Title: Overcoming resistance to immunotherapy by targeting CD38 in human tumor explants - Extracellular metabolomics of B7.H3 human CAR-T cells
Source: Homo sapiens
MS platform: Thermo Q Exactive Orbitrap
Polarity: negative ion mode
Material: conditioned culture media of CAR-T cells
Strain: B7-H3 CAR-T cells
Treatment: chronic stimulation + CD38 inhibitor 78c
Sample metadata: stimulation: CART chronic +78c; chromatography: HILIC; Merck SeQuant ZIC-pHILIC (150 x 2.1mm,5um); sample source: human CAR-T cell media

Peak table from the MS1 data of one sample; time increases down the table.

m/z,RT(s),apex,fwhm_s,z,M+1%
182.045,311,7.0e5,21,-,-
102.056,311,3.5e5,13,-,-
214.108,311,2.9e5,46,-,-
103.040,313,2.0e6,56,-,-
176.071,313,9.6e5,49,-,-
175.047,313,8.2e5,13,2,31
153.067,313,7.6e5,24,-,-
189.021,313,7.3e5,16,-,-
123.902,313,6.3e5,45,-,-
391.081,313,5.0e5,14,-,-
147.066,313,4.3e5,17,-,-
219.068,313,3.8e5,18,-,-
231.044,313,3.7e5,42,-,-
225.043,313,2.9e5,8,-,-
118.039,314,4.3e5,26,-,-
88.040,314,4.0e5,54,-,-
392.172,314,2.7e5,17,-,-
100.040,315,8.9e5,18,-,-
196.028,315,7.8e5,37,-,-
136.028,315,3.8e5,10,-,-
190.076,316,1.6e6,14,-,-
72.993,316,9.5e5,14,-,-
293.051,316,7.4e5,18,-,-
133.996,316,6.0e5,18,-,-
367.081,316,5.6e5,13,-,-
172.987,316,3.3e5,13,-,-
84.045,316,3.2e5,30,-,-
152.006,316,2.9e5,13,-,-
281.083,316,2.7e5,20,-,-
209.083,316,2.7e5,10,-,-
157.013,317,2.5e6,17,-,-
293.143,317,1.7e6,44,-,-
552.164,317,9.6e5,15,1,29
195.013,317,6.8e5,23,-,-
192.076,317,5.8e5,11,-,-
226.083,317,3.6e5,18,-,-
91.037,318,2.5e6,9,-,-
210.973,318,9.6e5,5,-,-
91.030,318,5.0e5,16,-,-
241.035,318,5.0e5,30,-,-
91.064,318,4.5e5,18,-,-
132.056,318,3.9e5,15,-,-
188.092,318,3.4e5,32,-,-
299.040,318,2.8e5,25,-,-
172.098,318,2.7e5,48,-,-
110.024,319,1.4e6,45,-,-
137.024,319,5.6e5,31,-,-
197.005,319,3.4e5,18,-,-
188.056,321,6.8e5,53,-,-
105.019,321,3.4e5,47,-,-
185.045,322,3.2e5,22,-,-
160.061,323,6.8e5,21,-,-
200.092,323,5.9e5,32,-,-
263.051,323,3.9e5,16,-,-
390.130,323,3.5e5,21,-,-
171.077,324,2.4e6,15,1,9
216.087,324,1.4e6,48,-,-
198.113,324,6.4e5,18,-,-
230.066,324,5.8e5,38,-,-
140.035,324,4.9e5,26,-,-
247.062,324,4.9e5,10,-,-
296.099,324,4.8e5,15,-,-
156.066,324,3.7e5,30,-,-
256.093,324,3.5e5,21,-,-
344.062,324,2.7e5,11,-,-
237.124,325,2.2e6,96,-,-
89.021,325,1.2e6,8,-,-
247.045,325,9.1e5,32,-,-
288.107,325,3.8e5,14,-,-
116.959,325,3.2e5,28,-,-
265.057,325,2.9e5,15,-,-
302.056,326,2.3e6,10,-,-
302.068,326,1.5e6,14,-,-
448.162,326,7.3e5,13,-,-
75.009,326,6.5e5,24,-,-
180.103,326,5.9e5,21,-,-
99.008,326,5.4e5,16,-,-
347.042,326,4.8e5,10,-,-
246.955,326,3.5e5,13,-,-
256.046,326,2.7e5,16,-,-
130.126,327,1.0e6,8,-,-
278.124,327,9.3e5,11,-,-
250.007,327,9.0e5,14,-,-
183.006,327,7.1e5,14,-,-
238.083,327,3.4e5,32,-,-
371.062,327,3.4e5,20,-,-
276.044,327,3.1e5,21,-,-
223.027,327,3.0e5,14,-,-
229.082,329,1.8e6,41,-,-
142.051,329,1.5e6,49,-,-
185.093,329,1.1e6,13,-,-
360.065,329,5.8e5,32,1,38
80.012,329,5.0e5,67,-,-
301.072,329,4.5e5,10,-,-
237.061,329,3.7e5,10,-,-
183.029,329,3.7e5,23,-,-
124.040,329,3.6e5,32,-,-
232.134,329,3.2e5,17,-,-
215.082,329,2.9e5,21,-,-
199.153,330,3.3e5,18,-,-
